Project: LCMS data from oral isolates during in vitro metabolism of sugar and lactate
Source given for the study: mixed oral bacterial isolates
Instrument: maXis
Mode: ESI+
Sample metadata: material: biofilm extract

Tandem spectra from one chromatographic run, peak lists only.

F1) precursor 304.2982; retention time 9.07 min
#MZ,Abundance
107.0854,6.1
113.0561,5.3
132.0885,7.2
133.0659,8.4
133.0934,6.7
134.0837,8.1
151.0770,6.5
199.1684,15.4
212.2339,30.0
213.2400,5.8
231.1917,10.4
259.1449,6.7
262.9639,5.8
263.1252,7.6
265.1371,12.9
267.1617,6.1
273.1246,7.0
276.0928,4.4
277.0052,6.4
277.0979,7.0
283.0128,5.3
284.2917,14.3
285.1002,8.1
285.1707,17.0
285.2278,6.8
285.2768,10.4
287.1211,5.3
302.3016,9.8
304.2952,100.0

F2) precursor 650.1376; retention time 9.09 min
#MZ,Abundance
236.0291,4.0
443.1353,4.0
482.1327,5.0
496.1380,11.1
497.1339,5.7
497.1638,5.3
498.1375,3.9
503.6099,4.0
532.1109,4.9
539.6779,3.9
542.1370,4.1
544.1622,5.5
553.1563,5.5
554.1494,5.0
555.1467,43.5
556.1496,22.2
557.1554,5.7
564.0825,3.9
590.1290,4.3
591.1263,35.5
592.1277,13.8
592.2032,3.9
593.1257,7.3
594.1257,6.5
598.1638,4.5
600.1421,4.7
612.1592,5.6
613.1665,3.9
614.1614,32.3
615.1690,11.8
615.2797,4.1
616.1741,7.8
647.1931,6.6
648.1407,8.0
648.3767,4.6
650.1367,100.0

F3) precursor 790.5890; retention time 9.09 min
#MZ,Abundance
68.1003,15.0
116.9919,14.6
117.0894,10.3
170.0315,10.5
171.0622,12.0
173.1141,11.6
175.1292,25.5
184.0682,12.6
205.1239,11.8
224.1015,10.5
226.1357,12.4
233.1730,12.0
305.1688,12.9
354.9221,13.7
407.3068,13.3
455.7022,11.3
473.8775,11.1
509.2826,12.6
550.2028,12.2
558.1567,12.6
578.7758,10.9
611.0610,11.3
616.1818,31.7
617.1749,14.1
618.1777,13.1
637.7902,10.5
641.6165,12.4
658.1780,13.1
671.1389,10.9
739.9547,10.9
747.0774,10.7
773.5588,21.2
774.5644,11.6
786.5109,10.9
788.5974,11.6
790.5834,100.0

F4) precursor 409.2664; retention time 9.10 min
#MZ,Abundance
169.0867,14.4
183.0271,10.5
186.1243,13.2
187.1298,12.3
197.1371,14.2
212.9848,10.5
214.0683,15.5
215.0205,10.3
247.0886,13.5
276.9890,12.6
285.1945,14.8
313.2000,10.3
315.1852,12.8
321.0676,22.8
321.1638,11.4
339.2312,12.3
355.0907,13.2
373.1394,11.6
373.3340,13.7
375.1300,11.6
389.1114,10.0
390.2494,10.3
391.1463,64.4
391.2633,12.3
392.1455,23.3
392.2784,14.2
398.2424,12.1
406.2563,17.8
406.7574,11.4
407.1245,11.6
409.2672,100.0

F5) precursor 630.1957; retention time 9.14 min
#MZ,Abundance
117.0521,14.0
218.1568,20.8
276.9029,12.1
288.9230,13.4
298.1357,12.1
308.0615,13.4
313.2260,12.6
317.2143,13.2
323.1226,16.1
343.1234,12.1
345.1333,14.0
348.8103,12.1
354.9146,19.5
403.1928,12.1
406.8175,12.4
474.1415,12.1
516.1742,15.8
524.1630,12.6
542.1607,22.1
556.0377,16.8
556.2111,19.2
557.1648,53.4
558.1675,26.6
560.1705,12.6
572.1803,13.7
574.1745,12.4
575.1589,15.3
603.1524,12.6
614.1688,24.2
614.2593,14.2
615.1634,17.6
615.2111,15.0
616.1793,100.0
617.1808,19.7
627.1463,17.6
630.1927,27.6

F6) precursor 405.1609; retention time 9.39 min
#MZ,Abundance
66.0894,11.7
136.0639,15.2
167.0046,13.5
171.1039,11.3
188.0993,13.7
204.1486,9.8
225.1206,9.4
255.0018,10.0
263.9905,13.3
266.8828,10.9
277.0016,25.7
278.1055,13.5
292.0302,10.9
294.0993,14.8
295.0137,20.0
295.8884,10.0
316.0684,9.8
319.2466,15.4
323.0299,12.6
329.2338,15.0
340.9288,11.1
341.7184,9.4
354.6827,10.0
366.0300,13.7
366.1746,11.3
370.1438,12.4
378.9518,15.9
380.0981,17.8
387.1463,26.1
388.1554,9.6
389.1733,11.5
389.2567,10.2
393.2006,13.0
403.2014,10.4
403.2450,9.1
405.1619,100.0

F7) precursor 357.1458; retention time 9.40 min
#MZ,Abundance
118.0586,6.5
130.0630,6.9
131.0056,8.7
133.0614,8.3
141.0762,8.4
147.0796,6.2
167.0687,7.0
183.0943,6.0
187.0047,7.0
200.0731,5.5
212.1384,9.7
244.1174,7.8
257.0054,5.8
257.1361,9.5
265.1058,5.8
275.1392,6.6
277.0782,6.6
283.1001,6.6
287.0708,5.5
289.1393,7.6
295.2012,5.4
303.1267,7.8
307.0817,6.4
309.9554,7.6
311.1396,6.4
311.1851,6.2
315.1711,7.3
332.3136,9.3
335.2009,5.7
337.1874,5.8
346.0660,13.4
353.1902,8.1
355.0419,7.0
355.2497,9.7
355.2892,11.5
357.1460,100.0

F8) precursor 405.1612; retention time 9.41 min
#MZ,Abundance
149.0583,8.2
162.9193,8.9
163.0690,9.7
175.1397,8.7
193.9956,10.3
198.9695,11.0
218.1245,12.2
242.9602,8.5
252.1620,10.3
259.9920,8.3
277.0054,14.3
283.1168,9.9
286.2496,8.2
287.2561,14.1
291.1134,7.8
294.2286,8.5
310.0009,7.8
311.1851,9.0
315.1922,10.1
323.8698,8.5
351.1318,17.4
359.1894,11.5
359.2233,8.5
364.0736,8.0
365.3036,11.8
368.1703,11.5
369.1376,23.1
387.1524,16.2
388.1539,14.4
389.1767,9.6
389.1871,8.3
396.1504,9.6
396.3404,9.2
405.1592,100.0

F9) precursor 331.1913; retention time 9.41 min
#MZ,Abundance
91.0515,11.9
91.0648,10.5
105.0728,12.6
147.1133,9.2
151.0918,9.2
155.0665,9.2
165.1113,13.2
190.1276,12.1
192.9255,14.6
207.1171,14.1
214.0537,9.6
221.1354,13.9
230.0869,11.0
237.1207,9.4
239.1392,10.5
251.1339,11.0
265.1026,13.0
268.2904,10.8
277.2206,13.9
279.0938,12.3
285.0233,10.1
285.1072,13.9
286.3068,13.7
291.2559,12.6
295.1568,9.2
297.2763,9.4
298.9325,10.3
311.1080,11.7
313.1839,37.0
313.2250,11.4
313.2822,11.4
314.1887,17.3
315.1711,11.7
329.1964,19.1
329.2440,10.3
331.1895,100.0

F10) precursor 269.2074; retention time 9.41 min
#MZ,Abundance
110.0996,9.9
151.1431,7.4
152.1052,13.4
163.0715,6.2
165.0883,11.7
169.0970,11.5
202.8977,10.3
205.1922,10.5
209.0919,10.3
212.1529,8.2
218.2067,10.9
222.0972,6.6
225.2159,12.1
229.9512,7.8
231.0801,8.6
244.9567,7.8
250.9008,8.4
267.1489,9.3
267.1965,12.5
269.2061,100.0

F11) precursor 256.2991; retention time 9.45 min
#MZ,Abundance
62.0372,4.8
95.0477,6.0
121.0974,7.2
123.1166,3.8
135.1199,6.7
137.1374,5.7
139.1187,12.9
140.1194,4.0
149.1289,6.2
153.1270,7.1
157.1207,8.4
163.1625,7.7
165.0527,7.5
165.1651,6.7
167.1434,14.3
171.1638,4.7
172.1384,2.7
179.1750,8.1
185.1581,8.4
195.1797,8.4
197.1205,4.8
208.1130,6.8
214.9624,9.2
219.2124,9.5
219.2595,7.4
225.1296,9.5
227.1565,9.1
229.1202,3.3
236.9189,5.4
237.2177,11.8
238.2212,4.3
239.1517,5.7
256.2984,100.0

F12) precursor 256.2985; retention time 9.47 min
#MZ,Abundance
97.0975,8.2
109.1028,10.1
111.0780,7.3
112.8914,7.5
121.1012,8.1
124.1156,7.9
125.1009,8.7
126.0342,12.6
135.1161,7.6
139.1116,14.8
150.0552,11.2
151.0993,8.6
163.1630,6.8
167.0225,7.3
177.1688,22.7
178.0484,8.7
182.0761,8.6
184.0318,10.3
187.2115,6.8
193.0582,7.5
195.1299,6.8
197.1262,7.8
198.1285,7.2
198.9697,7.9
199.0847,9.8
209.1380,7.9
219.2105,17.0
221.0498,7.0
235.2175,10.3
237.1912,8.9
237.2234,7.9
238.9795,8.7
240.1488,8.9
242.1492,8.1
253.0879,8.2
256.2991,100.0

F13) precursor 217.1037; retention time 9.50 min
#MZ,Abundance
118.9784,9.1
137.0976,7.7
143.0808,5.9
158.1762,4.5
159.0951,6.0
162.0627,9.0
162.1006,6.9
173.1275,5.7
175.1475,8.0
179.9712,8.7
183.0808,12.7
195.1324,8.0
199.9975,4.2
215.0758,5.9
215.1220,5.0
217.1034,100.0

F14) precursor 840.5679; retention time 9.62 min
#MZ,Abundance
115.9664,6.6
117.0952,7.1
121.0658,14.3
122.0688,6.0
133.0854,34.5
137.1002,7.2
150.0674,7.1
152.0367,8.6
175.1015,12.0
184.0715,8.6
186.0817,6.2
203.1444,6.6
209.1208,7.1
219.1182,6.0
224.0125,6.2
227.1236,8.0
233.1882,33.0
234.1907,16.6
277.2167,21.2
303.2239,5.9
321.2353,7.3
327.1951,6.7
332.0857,6.5
335.1685,7.2
357.1508,8.5
371.1619,10.9
430.2701,9.6
457.1849,6.9
636.2755,6.9
647.1782,6.9
650.1339,8.7
745.2861,7.4
819.2882,6.5
823.5317,12.6
834.6146,7.9
840.5651,100.0

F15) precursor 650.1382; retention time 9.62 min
#MZ,Abundance
177.1107,8.1
240.0226,6.8
264.1101,7.6
309.1339,8.1
311.1785,6.5
322.0589,7.9
335.1637,7.6
353.1719,6.4
353.1981,11.7
371.1559,7.4
371.1826,8.1
377.0271,7.0
423.0514,7.5
439.3482,8.3
481.1848,7.0
483.1317,9.1
484.1372,7.2
495.5280,7.0
533.0807,7.4
542.1364,11.6
553.1537,10.4
555.1446,43.8
556.1458,16.8
556.2350,6.5
557.2529,9.1
590.6447,6.5
591.1218,47.7
592.1470,11.4
593.1442,9.6
599.1411,8.1
614.1569,22.7
615.1605,8.7
632.1652,7.4
647.1702,10.8
648.1472,7.1
650.1347,100.0

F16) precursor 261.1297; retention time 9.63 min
#MZ,Abundance
131.0011,11.3
135.1103,11.7
136.9419,13.2
148.1158,12.8
154.9355,10.5
169.0894,6.7
171.0910,9.6
172.9552,10.5
175.1715,7.8
176.0250,10.3
189.1204,12.4
201.9702,10.3
205.1098,6.3
215.0557,9.2
231.9424,7.8
235.0896,10.9
244.0897,8.6
261.1286,100.0

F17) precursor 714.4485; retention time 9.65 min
#MZ,Abundance
119.0479,3.2
142.9383,3.9
170.0886,3.9
177.1100,3.7
184.0756,3.7
210.1223,3.7
218.0659,3.2
231.1527,4.7
269.0044,3.5
272.1501,3.2
275.1064,4.0
321.2529,3.5
357.1429,4.9
358.1580,3.1
398.0918,3.8
435.1536,3.7
447.2628,3.3
449.9407,3.2
451.6671,3.1
463.2618,3.6
515.1406,3.1
557.8159,3.3
603.3118,3.5
616.1777,5.9
618.2916,3.2
690.1616,3.1
695.3335,3.4
695.5003,3.2
704.4192,3.2
710.5134,10.8
711.4233,4.0
711.4981,12.0
711.5825,4.5
711.6589,3.2
712.5054,3.3
714.4459,100.0

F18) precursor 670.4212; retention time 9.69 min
#MZ,Abundance
118.0717,4.2
123.0790,3.8
136.0755,3.8
184.0707,5.1
230.1142,4.1
234.1896,4.0
235.0712,4.1
262.1043,4.2
266.1655,3.7
315.1819,3.8
332.1544,3.8
344.2440,3.9
355.1733,4.3
357.1493,18.8
362.2744,5.9
371.1595,4.5
380.2764,4.6
381.9452,3.8
406.1244,4.1
421.2074,3.9
485.0561,4.5
491.2182,4.4
500.2920,4.1
514.7483,6.9
529.8221,3.9
555.1538,4.5
556.1505,3.8
606.1620,4.4
616.1680,4.7
624.0142,5.0
624.1732,4.2
632.0750,3.9
632.1726,3.8
650.1339,5.2
667.2160,3.8
670.4231,100.0

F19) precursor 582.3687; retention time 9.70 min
#MZ,Abundance
111.0466,5.5
126.0655,4.5
127.0369,7.6
135.0871,3.4
155.0704,4.0
164.9276,6.3
170.0939,5.1
171.0727,5.5
172.0674,5.9
200.1042,4.3
201.0643,5.1
230.1152,5.0
234.2003,3.4
243.1207,6.0
246.0533,3.9
259.1212,4.0
260.1223,4.8
287.1441,4.5
298.3144,4.3
303.1455,4.6
303.2307,3.7
319.1577,4.6
328.9413,3.6
414.2213,3.7
475.2983,4.4
478.2456,4.5
497.8095,4.3
509.2682,6.9
510.1356,3.4
536.5424,4.9
562.3885,5.5
563.9884,4.3
569.2410,3.8
579.0104,4.0
580.3650,3.4
582.3701,100.0

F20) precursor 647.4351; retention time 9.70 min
#MZ,Abundance
133.0832,60.9
167.1022,28.9
175.0977,29.4
177.1137,49.8
184.1046,32.0
219.0710,29.4
221.1415,30.5
233.1916,83.7
265.1675,34.5
277.2173,71.0
278.2180,31.0
312.3297,29.4
321.2459,33.0
322.9620,32.0
352.1936,36.5
389.2018,30.0
411.3088,31.0
500.0075,32.5
500.3409,32.0
518.1049,34.5
526.7791,37.6
530.1324,35.5
533.2275,40.1
553.1688,31.0
555.1475,100.0
556.1458,58.4
556.1818,35.0
558.1354,31.5
587.7493,34.0
591.1232,44.2
614.1622,51.3
615.1644,34.5
631.7852,31.5
643.6830,32.5
644.0044,44.2
647.4402,69.5

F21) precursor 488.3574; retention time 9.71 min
#MZ,Abundance
93.0690,7.2
117.0715,3.5
119.0503,4.2
121.0632,9.7
133.0827,10.7
133.1165,4.1
144.0790,3.7
149.0972,3.6
150.0640,4.4
159.1157,3.5
165.0925,4.2
176.8805,3.6
177.1152,4.0
209.1193,9.6
214.9186,4.3
215.0701,3.9
233.1876,9.1
234.1927,4.8
239.1547,3.6
253.1378,5.8
265.1707,4.6
277.2154,16.3
315.1912,4.5
321.2384,4.1
352.6563,4.4
359.2056,31.6
360.2079,10.3
361.2127,3.6
381.6965,4.1
404.2595,4.1
440.5363,3.8
471.1888,3.6
471.3288,100.0
472.3342,22.5
473.3354,6.3
488.3560,46.8

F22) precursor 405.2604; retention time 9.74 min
#MZ,Abundance
95.0844,2.6
109.1048,2.3
119.0782,2.5
125.0430,2.5
151.0937,2.8
184.9470,2.3
185.0741,2.3
213.9258,2.2
224.9177,2.6
231.9906,2.2
238.7858,2.4
253.0404,2.3
273.1709,2.4
277.0055,2.3
280.0345,2.4
281.2434,2.3
283.2618,6.7
284.2607,9.0
301.0709,2.4
318.1391,2.2
322.1870,2.4
330.7102,2.9
334.1790,2.7
335.1427,2.5
358.1127,2.4
369.1384,4.0
387.1517,10.3
389.1545,2.5
391.7550,2.3
398.7186,2.3
400.4711,2.7
402.3509,10.8
403.1993,3.3
403.2687,2.3
403.3572,12.2
405.2610,100.0

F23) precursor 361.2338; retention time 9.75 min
#MZ,Abundance
136.0685,10.0
141.0455,12.0
148.0673,8.3
149.0632,5.0
158.9574,10.3
159.0426,7.6
172.9368,9.6
181.9931,10.0
197.1343,7.9
221.2241,7.4
224.9356,6.8
229.9362,14.2
233.1855,7.0
234.0755,5.5
245.0719,6.6
247.1552,9.2
247.2333,10.0
273.1414,5.9
280.1310,5.5
283.0533,8.9
319.0794,6.1
327.2668,4.6
331.1080,6.6
341.0595,8.9
342.2954,7.4
358.3648,11.8
359.1744,8.9
359.2226,7.6
359.2497,16.4
361.2345,100.0

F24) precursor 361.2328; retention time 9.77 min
#MZ,Abundance
95.0845,11.7
105.0336,23.9
158.9613,9.4
163.0766,8.8
175.1503,16.8
189.0492,8.6
198.9976,6.7
206.9244,8.8
222.0973,14.9
247.1646,5.7
251.0552,14.7
251.0836,9.6
263.1996,13.2
271.2817,14.3
282.2512,7.6
285.9336,6.7
289.1529,10.7
303.1302,11.5
325.1986,9.2
331.1587,10.5
343.1861,8.0
357.2029,8.4
357.7968,8.4
359.1539,9.0
359.2648,9.6
361.2348,100.0

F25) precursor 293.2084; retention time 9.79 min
#MZ,Abundance
103.0530,9.6
135.0454,14.8
149.0218,22.8
151.1114,9.6
155.9788,10.5
161.0952,11.1
162.0956,8.6
164.1471,9.6
165.0730,10.9
175.0739,9.6
175.1108,8.6
176.9703,11.3
181.0450,10.1
182.1272,9.9
195.1381,11.1
203.1073,13.5
204.0405,9.0
205.0982,10.5
209.1235,9.4
217.1332,13.3
221.1149,12.3
227.8189,9.0
235.1655,9.4
237.7394,9.2
241.0799,11.7
247.9559,13.5
250.9386,9.2
253.0056,9.6
254.2086,9.2
257.1872,9.4
268.9521,10.5
272.0713,9.2
274.9777,10.1
277.1776,13.3
278.1772,9.0
293.2096,100.0

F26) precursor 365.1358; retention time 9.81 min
#MZ,Abundance
131.0033,13.3
143.0714,10.0
149.0511,12.1
154.9427,11.4
192.9863,12.4
201.0388,12.8
203.0847,12.8
207.2047,10.9
208.1788,10.7
219.1033,11.6
233.0729,12.4
249.2191,9.5
251.1875,10.4
261.1845,10.9
262.9739,10.0
273.1906,7.6
273.9140,9.0
275.1822,10.7
289.2137,10.0
303.2167,13.5
322.0550,10.2
322.2656,9.7
324.9047,11.2
336.0605,14.7
337.1985,7.8
341.2884,16.4
347.2157,11.9
348.9180,8.3
349.1780,7.8
351.8690,13.5
355.7203,5.9
363.1336,10.9
363.1942,10.7
363.2513,8.6
363.2802,15.2
365.1345,100.0

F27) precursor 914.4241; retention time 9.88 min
#MZ,Abundance
191.0388,7.1
205.1068,8.8
293.2066,6.8
330.1248,5.8
344.2328,7.8
361.0493,7.4
366.1325,9.0
371.1823,7.8
388.9898,6.8
399.2190,8.5
404.6792,6.4
408.9132,6.5
509.2691,5.8
569.8669,7.5
573.6364,6.5
614.1635,7.7
616.1786,100.0
616.2600,7.0
616.3047,13.4
617.1752,33.4
618.1774,19.6
620.6614,8.0
625.3604,6.3
644.8079,6.7
701.1369,5.8
702.1532,5.8
717.2890,6.1
731.5643,8.8
750.4011,10.1
767.6971,7.0
826.2556,8.8
854.0456,6.8
867.7469,7.7
911.6016,8.7
911.6386,13.2
912.6157,9.5

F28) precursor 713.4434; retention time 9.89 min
#MZ,Abundance
132.0406,15.2
146.0423,15.4
149.0608,17.3
164.9198,13.0
184.0753,29.0
187.0101,13.8
192.9698,13.8
218.0863,16.8
233.1943,12.2
243.8318,13.0
250.1772,11.9
313.1416,14.1
337.1985,15.7
343.2413,13.0
360.1508,13.0
371.1605,19.2
384.1666,11.9
467.1893,17.3
475.2027,16.3
479.3329,14.9
480.9054,15.7
527.1484,11.7
547.1481,11.9
616.2368,13.3
617.2043,24.1
620.1663,15.2
635.1572,17.9
636.4103,13.8
636.6556,15.7
649.2275,14.1
673.2010,17.3
684.1959,12.2
688.1171,12.7
700.3528,19.2
710.4882,16.8
713.4370,100.0

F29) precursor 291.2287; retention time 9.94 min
#MZ,Abundance
109.0216,7.7
122.0598,4.8
128.9814,6.4
139.0786,8.7
149.0097,8.6
168.0335,4.2
173.9813,6.2
203.1072,6.9
214.8658,4.1
229.1409,5.6
233.1242,7.1
260.1219,7.3
272.1432,6.6
272.2285,4.6
275.0830,4.0
277.0847,6.4
277.1740,7.8
289.1282,5.8
289.2183,8.2
291.2280,100.0

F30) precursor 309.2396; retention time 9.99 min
#MZ,Abundance
105.0280,4.9
105.0729,15.5
108.0463,10.1
133.0982,7.6
149.0172,10.9
156.0735,10.5
157.0732,10.7
173.0519,7.6
184.9417,11.5
191.0306,11.3
205.1951,7.2
220.1080,6.8
231.1649,9.9
232.0997,10.5
234.2337,9.9
235.0908,13.4
237.9389,7.4
250.9482,10.5
251.2366,16.5
256.9451,10.1
267.9262,8.2
292.1218,9.1
293.1761,8.7
299.0771,14.2
307.0785,11.1
307.1483,6.0
307.1830,8.5
307.2130,8.2
309.2387,100.0
